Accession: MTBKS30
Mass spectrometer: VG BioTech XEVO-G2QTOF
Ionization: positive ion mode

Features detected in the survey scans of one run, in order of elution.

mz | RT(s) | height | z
415.226 | 396 | 6.6e2 | 1
449.224 | 396 | 3.5e2 | -
488.306 | 396 | 2.2e2 | -
295.202 | 396 | 1.3e2 | -
112.017 | 397 | 5.1e2 | -
467.230 | 397 | 3.1e2 | -
130.049 | 397 | 1.9e2 | -
231.048 | 397 | 1.7e2 | -
601.222 | 397 | 1.6e2 | -
424.286 | 397 | 1.4e2 | -
284.609 | 397 | 1.4e2 | -
465.227 | 397 | 4.0e2 | -
580.295 | 397 | 3.8e2 | -
268.176 | 397 | 2.8e2 | -
434.244 | 399 | 8.6e2 | -
514.318 | 399 | 7.5e2 | -
415.232 | 399 | 4.2e2 | -
311.193 | 399 | 1.4e2 | -
293.193 | 400 | 6.7e2 | -
285.184 | 400 | 5.0e2 | -
201.163 | 400 | 3.3e2 | -
434.231 | 400 | 2.8e2 | -
377.184 | 400 | 2.5e2 | -
149.132 | 400 | 1.9e2 | -
601.237 | 400 | 1.7e2 | -
602.303 | 400 | 1.3e2 | -
609.284 | 401 | 2.6e2 | -
161.132 | 401 | 2.3e2 | -
147.928 | 401 | 1.4e2 | -
488.275 | 402 | 4.9e2 | -
275.198 | 402 | 1.7e2 | -
291.200 | 402 | 1.6e2 | -
387.268 | 404 | 7.2e2 | -
251.177 | 404 | 6.7e2 | -
487.268 | 404 | 6.6e2 | -
504.302 | 404 | 3.9e2 | -
545.264 | 404 | 2.7e2 | -
145.049 | 407 | 7.2e2 | -
109.029 | 407 | 5.5e2 | -
109.099 | 407 | 3.8e2 | -
147.117 | 408 | 6.8e2 | -
85.028 | 408 | 4.1e2 | -
119.084 | 408 | 3.9e2 | -
133.101 | 408 | 3.3e2 | -
364.015 | 408 | 3.3e2 | -
989.545 | 408 | 1.8e2 | -
142.122 | 408 | 1.7e2 | -
407.288 | 409 | 6.4e2 | -
454.270 | 409 | 6.2e2 | -
295.208 | 409 | 2.5e2 | -
455.266 | 410 | 7.7e2 | -
268.178 | 410 | 7.1e2 | -
454.263 | 410 | 6.3e2 | -
417.252 | 410 | 2.2e2 | -
992.583 | 410 | 2.0e2 | -
548.318 | 410 | 1.3e2 | -
425.304 | 411 | 8.6e2 | -
959.556 | 411 | 5.5e2 | -
565.225 | 411 | 3.0e2 | -
281.155 | 414 | 6.4e2 | -
990.553 | 414 | 5.7e2 | 1
619.325 | 414 | 4.8e2 | -
1014.477 | 414 | 4.0e2 | 1
239.144 | 414 | 3.3e2 | -
283.625 | 414 | 2.4e2 | -
509.261 | 414 | 1.3e2 | -
173.095 | 416 | 8.9e2 | -
515.219 | 416 | 4.4e2 | -
518.312 | 416 | 4.3e2 | -
305.117 | 416 | 3.5e2 | -
263.144 | 416 | 3.1e2 | -
633.339 | 416 | 2.8e2 | -
95.086 | 416 | 2.7e2 | -
749.864 | 416 | 2.6e2 | -
107.085 | 416 | 2.5e2 | -
155.086 | 416 | 2.1e2 | -
282.606 | 417 | 6.1e2 | -
284.603 | 417 | 6.1e2 | 2
530.313 | 417 | 5.3e2 | 1
634.325 | 417 | 4.2e2 | -
266.631 | 417 | 4.0e2 | -
284.103 | 417 | 3.6e2 | -
267.130 | 417 | 2.1e2 | -
497.218 | 417 | 2.1e2 | -
304.116 | 419 | 5.9e2 | -
441.301 | 419 | 3.1e2 | -
513.262 | 419 | 2.4e2 | -
634.305 | 419 | 2.1e2 | -
557.323 | 419 | 2.0e2 | -
620.319 | 419 | 1.9e2 | -
971.516 | 419 | 1.7e2 | 1
483.220 | 419 | 1.4e2 | -
995.504 | 420 | 8.3e2 | -
290.595 | 420 | 4.9e2 | -
424.293 | 420 | 2.7e2 | -
486.249 | 420 | 1.5e2 | -
995.478 | 422 | 5.4e2 | 1
958.565 | 423 | 1.9e2 | -
551.226 | 423 | 1.6e2 | -
465.266 | 423 | 1.5e2 | -
158.002 | 423 | 1.3e2 | -
583.214 | 423 | 1.3e2 | -
502.277 | 424 | 3.9e2 | 1
443.323 | 424 | 2.3e2 | -
214.091 | 424 | 2.2e2 | -
130.050 | 424 | 1.8e2 | -
489.289 | 424 | 1.8e2 | -
121.064 | 424 | 1.4e2 | -
505.292 | 425 | 3.0e2 | -
311.217 | 425 | 2.8e2 | -
539.274 | 425 | 2.7e2 | -
503.272 | 425 | 2.4e2 | -
452.240 | 425 | 2.3e2 | -
518.309 | 425 | 1.7e2 | -
265.170 | 425 | 1.6e2 | -
167.141 | 425 | 1.5e2 | -
443.301 | 425 | 1.3e2 | -
435.261 | 425 | 3.5e2 | -
293.209 | 425 | 3.3e2 | -
467.255 | 425 | 2.7e2 | -
311.225 | 425 | 2.2e2 | -
125.099 | 425 | 1.6e2 | -
502.289 | 425 | 5.7e2 | -
514.308 | 425 | 3.4e2 | -
423.298 | 425 | 2.8e2 | -
130.966 | 425 | 1.7e2 | -
299.166 | 425 | 1.5e2 | -
515.323 | 426 | 3.1e2 | -
527.225 | 426 | 2.3e2 | -
972.543 | 426 | 6.9e2 | 1
525.217 | 426 | 5.8e2 | -
434.250 | 426 | 1.9e2 | -
311.194 | 426 | 1.8e2 | -
91.503 | 426 | 1.4e2 | -
955.532 | 427 | 3.8e2 | -
488.268 | 427 | 3.3e2 | -
993.483 | 427 | 3.2e2 | 1
449.235 | 427 | 3.2e2 | -
221.190 | 427 | 2.8e2 | -
970.528 | 427 | 2.0e2 | -
467.237 | 428 | 3.6e2 | 1
993.458 | 428 | 3.6e2 | 1
295.206 | 428 | 3.4e2 | -
269.179 | 428 | 2.0e2 | -
970.518 | 428 | 1.6e2 | -
327.195 | 428 | 2.4e2 | -
992.465 | 428 | 1.8e2 | -
470.267 | 430 | 5.0e2 | -
975.537 | 430 | 3.2e2 | -
472.283 | 430 | 2.3e2 | -
524.212 | 430 | 2.0e2 | -
133.061 | 430 | 1.6e2 | -
991.532 | 430 | 1.4e2 | -
436.256 | 431 | 6.9e2 | -
437.265 | 431 | 5.6e2 | -
171.100 | 431 | 5.2e2 | -
158.961 | 431 | 4.5e2 | -
507.304 | 431 | 3.2e2 | -
995.479 | 431 | 2.7e2 | 1
957.562 | 431 | 2.2e2 | -
139.989 | 431 | 1.4e2 | -
301.177 | 431 | 6.3e2 | -
142.123 | 431 | 2.8e2 | -
455.272 | 431 | 2.5e2 | -
506.306 | 431 | 1.6e2 | -
454.256 | 432 | 2.2e2 | -
301.184 | 432 | 2.1e2 | -
418.252 | 432 | 1.8e2 | -
956.544 | 433 | 7.1e2 | 1
254.090 | 433 | 5.0e2 | -
512.303 | 433 | 4.1e2 | -
295.212 | 433 | 3.8e2 | -
977.502 | 433 | 3.3e2 | -
959.496 | 434 | 7.3e2 | 1
203.180 | 434 | 5.9e2 | -
512.292 | 434 | 3.5e2 | -
993.441 | 434 | 1.8e2 | -
498.231 | 434 | 1.7e2 | -
491.243 | 435 | 3.3e2 | -
256.608 | 435 | 3.2e2 | -
291.175 | 435 | 2.4e2 | -
606.343 | 435 | 1.7e2 | -
467.241 | 439 | 3.4e2 | -
485.245 | 439 | 2.7e2 | -
90.505 | 439 | 2.5e2 | -
130.967 | 439 | 1.3e2 | -
485.260 | 440 | 4.6e2 | -
467.251 | 440 | 1.7e2 | -
147.117 | 441 | 2.0e2 | -
994.475 | 441 | 1.2e2 | -
417.242 | 442 | 5.8e2 | -
266.166 | 442 | 2.5e2 | -
203.173 | 442 | 1.3e2 | -
534.343 | 443 | 7.9e2 | -
285.187 | 443 | 7.6e2 | -
263.142 | 443 | 5.6e2 | -
275.624 | 443 | 5.3e2 | -
528.248 | 443 | 4.7e2 | -
508.233 | 443 | 4.4e2 | -
529.248 | 443 | 3.8e2 | -
500.239 | 443 | 3.8e2 | -
503.284 | 443 | 2.8e2 | -
635.359 | 443 | 2.7e2 | -
153.126 | 443 | 2.5e2 | -
418.256 | 443 | 2.0e2 | -
501.291 | 443 | 1.4e2 | -
251.138 | 443 | 1.3e2 | -
437.268 | 446 | 4.1e2 | -
306.126 | 446 | 3.0e2 | -
500.280 | 446 | 1.8e2 | -
269.188 | 446 | 1.5e2 | -
532.325 | 447 | 2.4e2 | -
184.982 | 447 | 2.3e2 | -
139.986 | 447 | 2.0e2 | -
327.189 | 448 | 3.0e2 | -
541.213 | 448 | 2.3e2 | -
504.287 | 448 | 1.9e2 | -
539.226 | 448 | 1.7e2 | -
992.673 | 448 | 1.4e2 | -
519.243 | 449 | 2.7e2 | -
163.038 | 449 | 2.1e2 | -
102.033 | 449 | 2.0e2 | -
268.183 | 449 | 1.4e2 | -
171.146 | 450 | 2.3e2 | -
186.956 | 450 | 1.7e2 | -
223.990 | 450 | 1.3e2 | -
537.251 | 450 | 3.7e2 | -
503.265 | 450 | 2.1e2 | -
487.295 | 450 | 1.4e2 | -
147.931 | 450 | 1.4e2 | -
235.174 | 451 | 1.4e2 | -
111.520 | 451 | 2.2e2 | -
471.273 | 451 | 7.5e2 | -
436.261 | 451 | 3.4e2 | -
415.222 | 451 | 1.9e2 | -
139.990 | 451 | 1.9e2 | -
510.238 | 451 | 1.4e2 | -
488.281 | 451 | 1.3e2 | -
301.181 | 451 | 1.3e2 | -
471.283 | 451 | 4.0e2 | -
295.233 | 451 | 3.0e2 | 1
525.234 | 451 | 2.1e2 | -
527.233 | 451 | 2.0e2 | -
516.343 | 451 | 2.0e2 | -
509.225 | 452 | 4.7e2 | -
488.304 | 452 | 4.4e2 | -
436.253 | 452 | 3.0e2 | -
449.334 | 452 | 2.6e2 | -
113.017 | 452 | 2.0e2 | -
90.505 | 454 | 2.7e2 | -
560.352 | 454 | 2.5e2 | -
507.218 | 454 | 2.1e2 | -
471.260 | 454 | 2.1e2 | -
417.250 | 454 | 2.0e2 | -
515.322 | 454 | 1.6e2 | -
325.181 | 454 | 1.5e2 | -
449.234 | 454 | 1.5e2 | -
188.958 | 454 | 1.4e2 | -
141.982 | 454 | 1.3e2 | -
479.256 | 454 | 8.2e2 | -
316.280 | 454 | 4.6e2 | -
515.279 | 454 | 4.5e2 | -
533.307 | 454 | 3.4e2 | -
268.176 | 454 | 2.7e2 | -
486.282 | 454 | 2.4e2 | -
516.261 | 454 | 1.9e2 | -
543.251 | 454 | 1.4e2 | -
328.630 | 454 | 1.2e2 | -
327.134 | 454 | 6.3e2 | 1
527.397 | 454 | 3.4e2 | -
307.613 | 454 | 2.8e2 | 1
530.311 | 454 | 2.6e2 | -
491.369 | 454 | 2.6e2 | -
514.295 | 454 | 2.4e2 | -
552.237 | 454 | 1.9e2 | -
251.204 | 454 | 1.4e2 | -
153.130 | 454 | 1.4e2 | -
328.120 | 454 | 1.4e2 | -
485.254 | 455 | 6.1e2 | -
306.617 | 455 | 5.0e2 | -
531.312 | 455 | 3.8e2 | -
265.154 | 455 | 2.7e2 | -
523.205 | 455 | 2.3e2 | -
306.120 | 455 | 2.0e2 | -
480.254 | 455 | 1.8e2 | -
502.281 | 455 | 1.7e2 | -
1047.580 | 455 | 1.4e2 | -
1000.557 | 455 | 1.4e2 | -
583.227 | 455 | 1.3e2 | -
267.174 | 455 | 9.2e2 | -
553.234 | 455 | 9.1e2 | 1
327.130 | 455 | 4.8e2 | -
435.260 | 455 | 4.7e2 | -
504.287 | 455 | 2.8e2 | -
533.330 | 455 | 2.5e2 | -
530.319 | 455 | 1.8e2 | -
455.282 | 455 | 1.5e2 | -
565.355 | 455 | 1.4e2 | -
186.957 | 455 | 1.4e2 | -
485.244 | 456 | 4.1e2 | -
184.984 | 456 | 3.7e2 | -
478.257 | 456 | 3.1e2 | -
599.341 | 456 | 1.3e2 | -
307.121 | 456 | 3.2e2 | -
328.127 | 456 | 3.0e2 | -
437.253 | 456 | 3.0e2 | -
436.247 | 456 | 1.8e2 | -
419.257 | 456 | 1.8e2 | -
295.207 | 457 | 3.0e2 | -
437.265 | 457 | 8.3e2 | -
209.060 | 457 | 3.1e2 | -
203.176 | 457 | 2.2e2 | -
156.990 | 457 | 1.6e2 | -
560.333 | 457 | 1.5e2 | -
327.636 | 458 | 2.2e2 | -
431.316 | 458 | 2.1e2 | 1
199.169 | 458 | 1.9e2 | -
574.320 | 458 | 1.4e2 | -
479.251 | 458 | 5.1e2 | -
306.612 | 458 | 1.9e2 | -
490.287 | 458 | 1.5e2 | -
283.163 | 458 | 2.0e2 | -
465.227 | 459 | 2.3e2 | -
516.333 | 459 | 5.2e2 | -
509.224 | 459 | 5.0e2 | -
417.238 | 459 | 2.0e2 | -
110.019 | 459 | 1.7e2 | -
500.266 | 459 | 1.6e2 | -
301.181 | 459 | 1.5e2 | -
110.023 | 460 | 2.2e2 | -
510.245 | 460 | 1.3e2 | -
489.298 | 460 | 2.5e2 | -
265.161 | 460 | 2.5e2 | -
102.033 | 460 | 1.6e2 | -
266.159 | 460 | 1.3e2 | -
125.098 | 462 | 1.4e2 | -
487.282 | 462 | 1.3e2 | -
514.326 | 462 | 3.6e2 | -
507.215 | 463 | 5.3e2 | -
514.310 | 463 | 4.0e2 | 1
470.264 | 463 | 3.1e2 | -
452.257 | 463 | 3.1e2 | -
169.087 | 463 | 4.8e2 | -
470.260 | 463 | 4.1e2 | 1
435.244 | 463 | 3.2e2 | -
139.991 | 463 | 1.8e2 | -
251.197 | 463 | 1.7e2 | -
224.169 | 463 | 1.5e2 | -
284.173 | 463 | 1.3e2 | -
453.272 | 464 | 2.9e2 | -
111.524 | 464 | 1.6e2 | -
471.279 | 464 | 1.4e2 | -
156.990 | 464 | 1.4e2 | -
251.201 | 464 | 1.4e2 | -
223.991 | 464 | 1.7e2 | -
528.410 | 464 | 1.6e2 | -
311.196 | 465 | 3.9e2 | -
293.185 | 465 | 2.5e2 | -
449.223 | 465 | 1.7e2 | -
130.966 | 465 | 1.2e2 | -
483.342 | 465 | 1.9e2 | -
169.083 | 465 | 3.6e2 | -
448.308 | 465 | 1.4e2 | -
488.304 | 465 | 2.6e2 | -
507.230 | 465 | 2.1e2 | -
199.165 | 465 | 1.4e2 | -
522.290 | 465 | 1.4e2 | -
447.311 | 466 | 6.9e2 | 1
465.319 | 466 | 6.3e2 | 1
528.391 | 466 | 4.1e2 | 1
283.172 | 466 | 2.2e2 | -
274.607 | 466 | 1.8e2 | -
505.305 | 466 | 1.7e2 | -
521.307 | 466 | 1.6e2 | -
421.257 | 466 | 1.6e2 | -
483.324 | 466 | 1.4e2 | -
433.221 | 466 | 4.5e2 | -
521.282 | 466 | 4.2e2 | -
283.605 | 466 | 3.3e2 | 1
528.380 | 466 | 3.1e2 | -
90.509 | 466 | 2.4e2 | -
142.120 | 466 | 2.1e2 | -
188.956 | 466 | 1.6e2 | -
147.929 | 466 | 1.4e2 | -
185.150 | 466 | 1.3e2 | -
525.220 | 467 | 3.9e2 | 1
415.218 | 467 | 2.8e2 | -
583.221 | 467 | 1.4e2 | -
487.267 | 468 | 1.3e2 | -
434.232 | 468 | 4.1e2 | -
265.161 | 468 | 3.0e2 | -
268.178 | 468 | 1.6e2 | -
453.261 | 468 | 5.7e2 | -
295.227 | 468 | 1.8e2 | -
163.037 | 468 | 1.4e2 | -
532.330 | 469 | 3.5e2 | -
415.228 | 469 | 3.1e2 | -
186.978 | 469 | 1.7e2 | -
486.291 | 469 | 1.6e2 | -
91.506 | 469 | 1.4e2 | -
